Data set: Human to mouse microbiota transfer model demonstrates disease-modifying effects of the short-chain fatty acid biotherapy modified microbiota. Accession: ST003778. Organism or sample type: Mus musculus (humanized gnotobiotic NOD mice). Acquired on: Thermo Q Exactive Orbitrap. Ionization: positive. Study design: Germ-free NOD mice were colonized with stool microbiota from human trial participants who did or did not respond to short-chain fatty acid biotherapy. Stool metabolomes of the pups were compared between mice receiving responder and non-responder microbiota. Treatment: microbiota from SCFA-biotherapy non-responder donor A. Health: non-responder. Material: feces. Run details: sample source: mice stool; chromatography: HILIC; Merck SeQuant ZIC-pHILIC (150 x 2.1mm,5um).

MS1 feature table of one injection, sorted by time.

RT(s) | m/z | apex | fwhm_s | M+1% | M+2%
779 | 351.251 | 1.2e6 | 19 | - | -
779 | 442.715 | 1.2e6 | 17 | - | -
780 | 160.081 | 2.5e6 | 10 | - | -
780 | 309.139 | 1.7e6 | 25 | - | -
780 | 296.113 | 1.6e6 | 15 | - | -
780 | 329.118 | 1.2e6 | 14 | - | -
780 | 429.198 | 1.1e6 | 5 | - | -
780 | 496.240 | 1.1e6 | 21 | - | -
781 | 123.044 | 1.7e6 | 21 | - | -
781 | 307.139 | 1.5e6 | 14 | - | -
781 | 399.186 | 1.3e6 | 15 | - | -
781 | 201.076 | 1.2e6 | 22 | - | -
781 | 358.128 | 1.1e6 | 18 | - | -
782 | 364.199 | 5.1e6 | 18 | - | -
782 | 403.183 | 1.8e6 | 18 | - | -
782 | 314.183 | 1.7e6 | 15 | - | -
782 | 332.193 | 1.7e6 | 13 | - | -
782 | 394.171 | 1.5e6 | 10 | - | -
782 | 415.173 | 1.5e6 | 11 | - | -
782 | 119.049 | 1.1e6 | 15 | - | -
782 | 406.208 | 1.1e6 | 18 | - | -
782 | 396.187 | 1.1e6 | 9 | - | -
783 | 161.092 | 2.4e6 | 15 | - | -
783 | 289.152 | 2.2e6 | 13 | - | -
783 | 323.064 | 1.9e6 | 11 | - | -
783 | 318.117 | 1.8e6 | 18 | - | -
783 | 388.136 | 1.7e6 | 18 | - | -
783 | 476.329 | 1.4e6 | 15 | - | -
783 | 147.077 | 1.4e6 | 21 | - | -
783 | 226.045 | 1.3e6 | 15 | - | -
783 | 278.092 | 1.3e6 | 21 | - | -
783 | 202.096 | 1.2e6 | 24 | - | -
783 | 333.193 | 1.1e6 | 24 | - | -
783 | 168.064 | 1.1e6 | 22 | - | -
784 | 470.188 | 5.1e6 | 46 | - | -
784 | 400.172 | 3.4e6 | 19 | - | -
784 | 203.103 | 2.7e6 | 24 | - | -
784 | 348.145 | 2.3e6 | 21 | - | -
784 | 350.145 | 1.5e6 | 20 | - | -
784 | 155.011 | 1.3e6 | 12 | - | -
784 | 257.113 | 1.1e6 | 14 | - | -
784 | 343.163 | 1.1e6 | 16 | - | -
785 | 347.125 | 2.9e6 | 37 | - | -
785 | 231.098 | 1.8e6 | 42 | - | -
785 | 160.161 | 1.5e6 | 14 | - | -
786 | 192.109 | 3.8e6 | 15 | - | -
786 | 298.102 | 2.0e6 | 23 | - | -
786 | 204.098 | 1.8e6 | 22 | - | -
786 | 278.112 | 1.4e6 | 15 | - | -
787 | 175.058 | 3.3e6 | 14 | - | -
787 | 305.085 | 1.4e6 | 57 | - | -
787 | 231.145 | 1.2e6 | 11 | - | -
787 | 336.092 | 1.0e6 | 15 | - | -
788 | 282.120 | 4.9e6 | 27 | - | -
788 | 220.082 | 4.7e6 | 19 | - | -
788 | 260.149 | 4.1e6 | 18 | - | -
788 | 302.123 | 2.0e6 | 42 | - | -
788 | 225.037 | 2.0e6 | 19 | - | -
788 | 418.198 | 1.8e6 | 14 | - | -
788 | 361.199 | 1.4e6 | 14 | - | -
789 | 314.109 | 2.8e6 | 18 | - | -
789 | 345.178 | 1.1e6 | 22 | - | -
790 | 247.129 | 4.0e6 | 57 | - | -
790 | 321.148 | 1.9e6 | 37 | - | -
790 | 230.139 | 1.1e6 | 21 | - | -
791 | 188.036 | 2.0e6 | 18 | - | -
791 | 212.059 | 1.4e6 | 15 | - | -
791 | 215.064 | 1.4e6 | 19 | - | -
791 | 408.118 | 1.4e6 | 18 | - | -
791 | 298.128 | 1.1e6 | 29 | - | -
792 | 287.124 | 5.1e6 | 31 | - | -
792 | 390.107 | 1.9e6 | 20 | - | -
792 | 302.087 | 1.8e6 | 22 | - | -
792 | 318.178 | 1.3e6 | 18 | - | -
792 | 286.176 | 1.2e6 | 18 | - | -
792 | 398.192 | 1.1e6 | 10 | - | -
793 | 244.118 | 3.0e6 | 15 | - | -
793 | 282.155 | 2.5e6 | 16 | - | -
793 | 311.124 | 2.4e6 | 24 | - | -
793 | 410.193 | 1.3e6 | 9 | - | -
793 | 280.212 | 1.2e6 | 27 | - | -
794 | 239.151 | 2.4e6 | 14 | - | -
794 | 349.112 | 1.9e6 | 45 | - | -
794 | 197.090 | 1.4e6 | 24 | - | -
794 | 259.140 | 1.2e6 | 15 | - | -
795 | 172.067 | 1.6e6 | 17 | - | -
795 | 226.108 | 1.1e6 | 15 | - | -
796 | 190.119 | 4.9e6 | 13 | - | -
796 | 301.152 | 2.7e6 | 18 | - | -
796 | 376.122 | 1.5e6 | 17 | - | -
796 | 290.150 | 1.3e6 | 15 | - | -
796 | 340.187 | 1.1e6 | 7 | - | -
797 | 380.182 | 3.8e6 | 20 | - | -
797 | 374.240 | 2.5e6 | 17 | - | -
797 | 415.170 | 2.2e6 | 23 | - | -
797 | 253.111 | 2.2e6 | 20 | - | -
797 | 206.139 | 1.9e6 | 14 | - | -
797 | 430.158 | 1.9e6 | 33 | - | -
797 | 336.129 | 1.6e6 | 15 | - | -
797 | 397.160 | 1.2e6 | 34 | - | -
